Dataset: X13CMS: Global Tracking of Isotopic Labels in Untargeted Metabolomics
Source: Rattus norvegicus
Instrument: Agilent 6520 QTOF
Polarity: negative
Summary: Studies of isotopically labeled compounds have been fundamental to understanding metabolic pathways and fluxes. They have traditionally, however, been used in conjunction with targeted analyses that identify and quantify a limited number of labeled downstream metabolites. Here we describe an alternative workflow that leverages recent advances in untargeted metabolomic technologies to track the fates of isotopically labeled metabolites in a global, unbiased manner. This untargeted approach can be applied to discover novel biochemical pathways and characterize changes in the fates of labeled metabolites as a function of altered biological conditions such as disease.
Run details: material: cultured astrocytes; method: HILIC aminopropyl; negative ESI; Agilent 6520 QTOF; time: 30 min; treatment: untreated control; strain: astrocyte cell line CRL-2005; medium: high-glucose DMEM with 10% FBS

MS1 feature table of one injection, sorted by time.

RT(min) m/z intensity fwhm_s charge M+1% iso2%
22.73 672.409 2.7e3 23 - - -
22.75 320.715 4.9e3 37 - - -
22.75 329.116 4.3e3 35 - - -
22.75 596.482 2.6e3 25 - - -
22.75 232.924 2.2e3 22 - - -
22.77 524.541 6.1e3 39 - - -
22.77 448.611 6.0e3 42 - - -
22.77 258.763 5.7e3 32 - - -
22.77 186.827 5.6e3 37 - - -
22.77 468.579 3.4e3 32 - - -
22.77 540.518 3.1e3 31 - - -
22.77 89.970 2.8e3 78 - - -
22.78 580.504 4.2e3 42 - - -
22.78 656.432 4.2e3 38 - - -
22.78 512.561 3.1e3 46 - - -
22.80 450.608 6.3e3 43 - - -
22.80 140.975 4.7e3 64 - - -
22.80 392.650 4.5e3 37 - - -
22.80 452.605 4.3e3 40 - - -
22.80 466.582 4.2e3 33 - - -
22.81 584.496 5.2e3 42 - - -
22.81 334.692 4.8e3 31 - - -
22.81 654.438 2.9e3 36 - - -
22.81 674.405 2.7e3 34 - - -
22.81 714.393 2.3e3 38 - - -
22.83 314.723 8.2e3 41 - - -
22.83 256.765 4.3e3 34 - - -
22.83 160.060 2.9e3 12 - - -
22.83 602.470 2.6e3 38 - - -
22.84 242.789 8.3e3 46 - - -
22.84 332.694 5.5e3 33 - - -
22.84 390.653 4.1e3 36 - - -
22.84 464.586 3.8e3 32 - - -
22.84 260.760 3.7e3 28 - - -
22.84 542.513 2.9e3 26 - - -
22.84 330.698 2.8e3 30 - - -
22.84 319.238 2.7e3 176 - - -
22.84 394.648 2.5e3 34 - - -
22.84 336.689 2.2e3 32 - - -
22.86 526.538 4.7e3 37 - - -
22.86 172.957 4.7e3 56 - - -
22.88 210.930 7.5e3 112 - - -
22.88 293.141 6.1e3 41 1 23 -
22.88 155.063 5.9e3 69 1 16 -
22.88 600.471 3.7e3 32 - - -
22.88 700.413 2.5e3 12 - - -
22.88 246.055 2.2e3 78 - - -
22.89 783.238 7.9e3 80 1 37 46
22.89 291.207 3.7e3 137 - - -
22.91 372.682 3.2e3 46 - - -
22.91 283.012 2.7e3 9 - - -
22.91 293.197 2.3e3 9 - - -
22.91 209.933 2.1e3 58 - - -
22.92 330.111 9.3e3 37 - - -
22.92 192.034 2.9e3 53 - - -
22.92 538.524 2.6e3 16 - - -
22.94 245.056 6.0e3 13 - - -
22.94 128.034 5.4e3 35 - - -
22.94 130.086 4.1e3 45 - - -
22.94 660.428 2.9e3 38 - - -
22.94 366.070 2.7e3 27 - - -
22.97 326.122 7.7e3 5 - - -
23.00 212.019 6.1e3 19 - - -
23.03 313.050 8.3e3 9 - - -
23.03 258.995 7.6e3 6 - - -
23.05 103.039 6.6e3 35 - - -
23.05 274.969 6.0e3 4 - - -
23.06 253.029 6.5e3 8 - - -
23.06 269.006 5.3e3 5 - - -
23.11 266.074 6.8e3 23 - - -
23.11 104.035 3.5e3 56 - - -
23.13 385.163 3.8e3 14 - - -
23.13 312.928 3.2e3 22 - - -
23.14 315.109 6.8e3 16 - - -
23.14 296.952 3.4e3 15 - - -
23.14 300.109 3.0e3 22 - - -
23.16 60.018 7.6e3 42 - - -
23.16 134.942 6.5e3 26 - - -
23.16 202.104 2.3e3 6 - - -
23.17 394.927 2.6e3 17 - - -
23.17 747.262 2.3e3 16 - - -
23.17 198.974 2.2e3 17 - - -
23.19 418.972 3.4e3 17 - - -
23.19 61.019 2.3e3 42 - - -
23.19 378.948 2.2e3 7 - - -
23.20 231.061 6.5e3 30 - - -
23.20 99.006 5.3e3 31 - - -
23.20 434.949 3.0e3 16 - - -
23.20 215.041 2.8e3 20 - - -
23.20 236.067 2.2e3 7 - - -
23.22 155.000 9.4e3 52 - - -
23.22 157.998 6.7e3 38 - - -
23.22 285.112 6.6e3 28 1 17 -
23.22 336.972 6.2e3 27 - - -
23.22 305.019 4.6e3 19 - - -
23.22 145.061 3.3e3 80 - - -
23.23 320.995 8.0e3 25 - - -
23.23 155.063 2.9e3 67 - - -
23.23 214.951 2.2e3 12 - - -
23.25 224.986 6.0e3 8 - - -
